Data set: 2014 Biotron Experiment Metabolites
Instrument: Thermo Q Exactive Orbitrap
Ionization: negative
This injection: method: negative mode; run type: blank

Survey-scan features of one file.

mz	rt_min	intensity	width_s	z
449.276	11.19	6.0e4	5	1
194.095	11.19	2.4e4	4	-
90.980	11.20	3.2e4	3	-
140.980	11.20	1.7e4	2	-
75.008	11.20	6.5e4	4	-
78.958	11.20	2.6e4	45	-
143.035	11.20	1.8e4	8	-
174.887	11.20	1.7e4	7	-
241.144	11.21	2.1e4	7	-
173.118	11.21	9.6e4	9	-
362.874	11.21	2.1e4	13	-
112.961	11.21	1.6e4	8	-
256.191	11.21	1.6e4	3	-
89.024	11.22	1.2e5	5	-
241.105	11.22	2.8e4	5	-
181.087	11.23	4.8e4	6	-
139.015	11.23	2.2e4	18	-
118.927	11.23	3.6e4	2	-
170.944	11.24	1.2e5	32	-
315.046	11.24	5.5e4	5	1
113.017	11.24	4.3e4	3	-
264.049	11.24	2.1e4	5	-
91.026	11.24	3.4e4	7	-
91.022	11.25	1.9e4	4	-
264.934	11.25	1.8e4	22	-
126.031	11.25	1.7e4	4	-
244.897	11.25	1.5e4	5	-
93.007	11.26	1.1e5	10	-
257.175	11.26	1.6e4	3	-
140.986	11.26	8.6e4	9	-
301.202	11.26	3.3e4	6	1
181.082	11.26	2.7e4	6	-
395.205	11.27	3.7e4	5	-
232.935	11.27	1.6e4	7	-
112.972	11.28	6.5e4	35	-
115.015	11.28	2.8e4	71	-
113.017	11.28	4.2e4	4	-
198.894	11.29	1.6e4	12	-
127.001	11.29	1.6e4	2	-
281.002	11.30	3.3e4	6	-
170.944	11.30	1.1e5	10	-
260.873	11.30	1.9e4	3	-
170.090	11.31	3.0e4	5	-
457.067	11.31	2.9e4	9	-
89.024	11.31	1.3e5	7	-
118.927	11.31	3.6e4	20	-
112.961	11.31	1.9e4	3	-
305.061	11.31	1.8e4	3	-
211.134	11.32	3.4e4	5	-
388.874	11.33	1.6e4	6	-
237.074	11.33	5.7e4	5	-
232.985	11.33	3.1e4	13	-
112.954	11.34	4.3e4	8	-
113.010	11.34	2.5e4	9	-
106.041	11.34	2.3e4	5	-
172.958	11.34	1.6e4	3	-
93.007	11.35	1.1e5	13	-
128.010	11.35	5.6e4	191	-
352.919	11.35	1.6e4	2	-
140.986	11.35	8.8e4	6	-
75.008	11.37	6.4e4	9	-
193.907	11.37	1.5e4	6	-
165.092	11.37	2.5e4	5	-
362.941	11.37	2.0e4	6	-
199.134	11.38	2.6e4	11	-
217.144	11.38	2.8e4	16	-
146.961	11.39	1.2e5	2	-
100.933	11.39	5.6e4	99	-
227.128	11.40	2.6e4	6	-
181.932	11.40	1.5e4	5	-
91.013	11.40	4.9e4	13	-
129.056	11.40	1.6e4	2	-
318.952	11.41	1.9e4	15	-
113.018	11.41	3.8e4	4	-
91.027	11.41	2.8e4	2	-
171.066	11.41	1.7e4	12	-
324.926	11.42	1.5e4	4	-
188.951	11.42	1.3e5	7	1
199.097	11.42	5.7e4	5	-
258.936	11.42	3.2e4	6	-
96.009	11.42	2.4e4	21	-
372.973	11.42	2.2e4	5	-
255.121	11.42	2.2e4	3	-
237.113	11.42	2.0e4	4	-
257.175	11.42	1.8e4	4	-
187.134	11.43	6.4e4	5	-
256.939	11.43	4.6e4	6	-
174.887	11.43	1.5e4	7	-
251.092	11.44	3.1e4	4	-
172.958	11.44	1.5e4	6	-
140.986	11.44	8.6e4	3	-
190.948	11.44	7.9e4	6	-
374.254	11.44	2.8e4	5	-
112.960	11.44	1.9e4	2	-
90.981	11.45	3.0e4	6	-
192.945	11.45	1.5e4	5	-
198.894	11.46	2.1e4	4	-
89.024	11.48	1.3e5	9	-
82.040	11.48	1.5e4	3	-
152.035	11.48	2.5e4	6	-
290.197	11.48	2.0e4	11	-
376.903	11.48	1.6e4	12	-
75.008	11.49	6.5e4	6	-
90.994	11.49	4.7e4	13	-
281.003	11.50	1.7e4	5	-
91.026	11.50	3.3e4	3	-
343.212	11.50	1.8e4	4	-
289.069	11.51	2.9e4	9	-
239.129	11.51	1.8e4	4	-
221.082	11.52	1.1e5	8	1
91.027	11.53	1.9e4	3	-
395.211	11.54	6.4e4	6	1
98.955	11.54	5.5e4	38	-
129.019	11.54	2.7e4	2	-
285.207	11.55	6.1e4	15	-
447.134	11.55	2.0e4	4	-
72.992	11.55	1.6e4	4	-
315.181	11.56	3.8e4	4	-
130.992	11.56	1.8e4	5	-
140.986	11.57	9.4e4	4	-
92.025	11.57	2.2e4	15	-
168.989	11.57	1.9e4	7	-
113.018	11.57	3.5e4	4	-
146.961	11.58	1.2e5	16	-
112.954	11.58	4.3e4	3	-
112.960	11.58	2.2e4	6	-
362.874	11.58	2.0e4	4	-
116.035	11.58	1.7e4	15	-
75.008	11.59	6.1e4	4	-
113.017	11.59	4.4e4	5	-
385.938	11.59	2.9e4	28	-
379.921	11.59	1.8e4	18	-
330.899	11.59	1.5e4	2	-
317.951	11.60	4.9e4	299	-
93.007	11.61	1.1e5	11	-
113.012	11.61	1.8e4	5	-
140.986	11.63	9.5e4	5	-
265.142	11.63	9.3e4	4	-
134.036	11.63	1.6e4	25	-
250.965	11.64	3.2e4	141	-
333.129	11.64	2.8e4	5	-
211.134	11.64	2.0e4	6	-
113.011	11.64	2.3e4	8	-
313.238	11.65	3.5e4	8	-
357.092	11.65	2.9e4	4	-
289.105	11.65	1.6e4	2	-
247.058	11.65	7.8e4	7	1
171.103	11.65	5.1e4	8	-
387.286	11.65	4.8e4	5	-
118.927	11.65	3.2e4	5	-
315.046	11.65	1.8e4	5	-
462.878	11.65	1.8e4	7	-
266.145	11.65	1.6e4	3	-
330.979	11.66	9.2e4	8	-
462.963	11.66	2.3e4	6	-
94.995	11.66	1.6e4	15	-
113.024	11.67	3.4e4	113	-
180.074	11.67	2.6e4	6	-
143.108	11.67	1.7e4	6	-
134.047	11.67	1.7e4	7	-
112.953	11.68	4.3e4	8	-
360.275	11.68	3.6e4	4	-
395.211	11.68	7.5e4	5	1
185.916	11.68	1.6e4	22	-
303.145	11.70	1.7e4	2	-
294.915	11.70	1.6e4	3	-
112.961	11.71	1.9e4	9	-
270.207	11.71	3.3e4	4	-
228.902	11.73	1.7e4	2	-
75.008	11.74	6.2e4	2	-
144.992	11.74	4.8e4	192	-
126.020	11.74	2.0e4	5	-
485.018	11.75	9.6e4	6	1
251.092	11.75	8.9e4	5	-
341.062	11.75	1.5e4	2	-
207.103	11.75	9.7e4	5	1
112.973	11.75	7.6e4	7	-
90.994	11.75	5.8e4	6	-
319.079	11.75	1.8e4	4	-
93.007	11.76	1.1e5	66	-
321.131	11.76	1.9e4	3	-
90.985	11.76	1.9e4	4	-
553.005	11.76	1.7e4	5	-
268.975	11.76	1.5e4	1	-
253.144	11.77	6.5e4	6	-
283.191	11.77	1.8e4	4	-
407.041	11.77	1.7e4	3	-
397.219	11.78	1.1e5	6	1
118.927	11.78	3.8e4	14	-
308.916	11.78	4.1e4	144	-
465.207	11.78	3.4e4	6	1
140.986	11.79	1.0e5	10	-
264.991	11.79	2.0e4	5	-
112.953	11.79	4.2e4	5	-
120.020	11.79	1.6e4	2	-
255.160	11.80	1.9e4	5	-
287.222	11.81	2.0e4	6	-
177.040	11.81	1.9e4	3	-
306.918	11.81	1.1e5	419	-
285.207	11.81	6.0e4	5	1
390.900	11.81	2.2e4	17	-
113.004	11.81	1.7e4	2	-
100.004	11.83	5.0e4	132	-
331.248	11.84	4.6e4	8	1
113.010	11.85	2.0e4	2	-
91.021	11.85	1.6e4	2	-
75.008	11.86	6.7e4	8	-
205.087	11.86	4.1e4	8	-
343.212	11.86	2.2e4	7	-
89.024	11.87	1.3e5	21	-
293.179	11.87	2.1e4	5	-
113.012	11.87	1.8e4	5	-
311.186	11.89	5.8e4	4	1
193.087	11.89	3.9e4	5	-
802.559	11.89	1.5e4	3	1
316.874	11.90	1.7e4	2	-
91.013	11.91	5.8e4	20	-
113.017	11.91	4.2e4	11	-
91.026	11.91	3.4e4	11	-
112.960	11.91	2.2e4	5	-
510.880	11.91	1.7e4	6	-
407.040	11.91	1.7e4	6	-
75.008	11.92	6.2e4	6	-
331.042	11.93	6.8e4	6	1
325.202	11.93	2.7e4	7	-
113.011	11.93	2.1e4	3	-
91.021	11.93	1.7e4	4	-
313.165	11.95	3.3e4	5	1
219.007	11.95	1.9e4	7	-
170.944	11.96	1.1e5	149	1
187.134	11.96	8.4e4	8	1
142.982	11.96	4.0e4	49	-
255.121	11.96	1.7e4	7	-
90.994	11.96	4.8e4	14	-
89.024	11.97	1.3e5	8	-
287.222	11.97	3.3e4	7	-
112.961	11.97	1.5e4	3	-
207.139	11.98	2.2e4	4	-
255.160	11.99	1.7e4	5	-
138.031	11.99	1.6e4	3	-
357.264	11.99	2.2e4	9	-
285.908	11.99	1.8e4	1	-
285.207	12.00	7.1e4	6	1
84.990	12.00	5.5e4	190	-
249.077	12.00	1.9e4	4	-
353.194	12.00	1.7e4	4	-
193.907	12.01	1.5e4	2	-
119.035	12.01	1.5e4	1	-
307.154	12.01	3.2e4	4	-
241.144	12.02	2.0e4	9	-
556.880	12.02	1.6e4	10	-
356.244	12.02	1.6e4	7	-
91.021	12.03	1.5e4	2	-
90.994	12.03	4.0e4	2	-
213.149	12.04	1.5e4	8	-
305.082	12.05	3.1e4	5	1
231.160	12.05	2.2e4	14	-
142.996	12.05	4.8e4	178	-
111.020	12.06	1.1e5	149	-
140.986	12.06	1.1e5	16	-
264.934	12.06	1.7e4	15	-
240.911	12.06	1.6e4	6	-
296.997	12.07	4.5e4	5	-
87.008	12.08	1.5e5	7	-
90.993	12.08	4.6e4	7	-
91.021	12.08	1.7e4	5	-
99.925	12.08	1.5e4	19	-
113.110	12.09	2.1e4	14	-
431.338	12.09	2.1e4	4	-
320.890	12.09	1.5e4	6	-
89.024	12.09	1.3e5	5	-
285.117	12.09	6.3e4	5	1
350.246	12.09	1.9e4	4	-
144.923	12.11	9.4e4	1	-
112.960	12.11	2.2e4	4	-
146.961	12.12	9.1e4	47	-
201.149	12.12	4.4e4	5	-
160.935	12.12	1.7e4	3	-
222.915	12.12	1.6e4	4	-
257.175	12.13	4.3e4	5	1
271.133	12.13	1.7e4	2	-
159.030	12.13	1.6e4	2	-
114.990	12.14	1.5e5	320	-
113.011	12.16	2.3e4	9	-
112.982	12.19	1.0e5	76	-
112.960	12.19	1.9e4	2	-
75.008	12.19	6.7e4	13	-
91.093	12.19	1.6e4	4	-
130.966	12.19	1.6e4	3	-
117.929	12.20	1.2e5	133	-
279.160	12.20	7.0e4	5	1
90.994	12.20	4.3e4	2	-
123.009	12.20	1.9e4	6	-
243.160	12.20	1.6e4	6	-
379.209	12.21	2.9e4	13	-
131.035	12.21	2.6e4	53	-
826.558	12.21	1.7e4	5	-
211.134	12.21	1.6e4	4	-
140.986	12.21	1.2e5	11	-
312.226	12.21	2.8e4	12	-
177.040	12.21	2.0e4	16	-
91.021	12.21	1.8e4	12	-
177.092	12.22	8.9e4	5	-
236.105	12.22	4.7e4	5	1
497.139	12.22	4.0e4	6	1
356.244	12.22	2.5e4	7	-
329.152	12.22	2.4e4	5	-
423.134	12.22	1.7e4	4	-
429.150	12.22	1.5e5	4	1
221.154	12.22	4.8e4	5	1
129.019	12.22	2.9e4	67	-
220.146	12.22	2.8e4	4	-
351.134	12.22	2.2e4	5	-
269.175	12.22	2.0e4	6	-
565.124	12.22	1.9e4	4	-
251.129	12.23	2.3e4	4	-
343.212	12.23	2.0e4	5	-
236.142	12.23	1.9e4	4	-
182.921	12.23	1.6e4	2	-
218.986	12.23	1.6e4	13	-
75.008	12.23	6.5e4	2	-
273.207	12.24	2.9e4	5	-
395.243	12.24	1.9e4	5	-
296.890	12.24	1.5e4	2	-
285.207	12.25	1.0e5	7	1
75.008	12.26	6.2e4	2	-
353.195	12.26	2.0e4	5	-
98.965	12.26	1.6e4	2	-
89.024	12.26	1.3e5	11	-
109.041	12.26	1.7e4	6	-
355.176	12.28	1.9e4	4	-
140.981	12.28	1.8e4	7	-
240.911	12.28	1.7e4	4	-
87.008	12.29	1.5e5	10	-
140.986	12.29	1.1e5	4	-
377.157	12.29	7.6e4	5	1
310.173	12.30	6.0e4	5	-
380.976	12.30	6.2e4	10	-
512.959	12.30	2.2e4	6	-
207.139	12.31	7.2e4	7	1
237.149	12.31	1.7e4	2	-
90.994	12.32	4.7e4	14	-
445.975	12.32	2.5e4	7	-
89.024	12.33	1.3e5	2	-
134.047	12.33	2.0e4	5	-
75.008	12.34	6.1e4	4	-
307.155	12.34	1.9e4	4	-
335.018	12.34	1.7e4	5	-
390.901	12.35	2.5e4	11	-
142.981	12.35	4.6e4	19	-
520.909	12.36	6.4e4	292	-
112.972	12.36	6.4e4	24	-
656.885	12.37	1.8e4	3	-
355.210	12.38	2.6e4	5	-
358.260	12.38	2.3e4	4	-
287.222	12.38	1.2e5	5	1
89.024	12.39	1.3e5	5	-
94.995	12.39	1.7e4	10	-
173.082	12.39	1.5e4	5	-
381.226	12.39	3.7e4	6	-
314.242	12.39	3.1e4	17	-
197.118	12.39	1.7e4	4	-
252.087	12.42	2.3e4	6	-
505.151	12.42	1.9e4	10	-
355.176	12.43	2.4e4	5	-
222.915	12.43	1.6e4	2	-
75.008	12.43	6.1e4	6	-
135.020	12.43	1.8e4	2	-
320.891	12.43	1.6e4	2	-
343.212	12.45	3.8e4	4	1
435.297	12.45	4.4e4	4	1
475.027	12.46	1.5e5	7	1
397.011	12.46	5.9e4	7	-
424.031	12.46	2.6e4	5	-
307.155	12.46	2.0e4	2	-
209.154	12.46	1.8e4	4	-
189.931	12.46	1.7e4	2	-
451.067	12.46	1.6e4	6	-
325.202	12.46	2.6e4	26	-
113.110	12.46	2.1e4	25	-
376.903	12.46	1.7e4	31	-
89.024	12.47	1.3e5	7	-
368.977	12.47	9.2e4	9	-
249.964	12.47	8.2e4	408	-
142.982	12.47	4.3e4	1	-
112.953	12.47	4.2e4	3	-
168.989	12.47	1.8e4	22	-
191.932	12.47	1.8e4	5	-
462.877	12.47	1.6e4	3	-
113.017	12.47	4.2e4	5	-
91.026	12.47	3.2e4	12	-
113.012	12.48	1.6e4	2	-
100.933	12.49	7.4e4	55	-
90.981	12.49	3.1e4	7	-
399.009	12.49	2.8e4	6	-
113.010	12.49	2.2e4	11	-
346.974	12.49	1.7e4	5	-
185.118	12.50	5.0e4	9	-
413.969	12.50	2.4e4	8	-
224.093	12.50	2.3e4	5	-
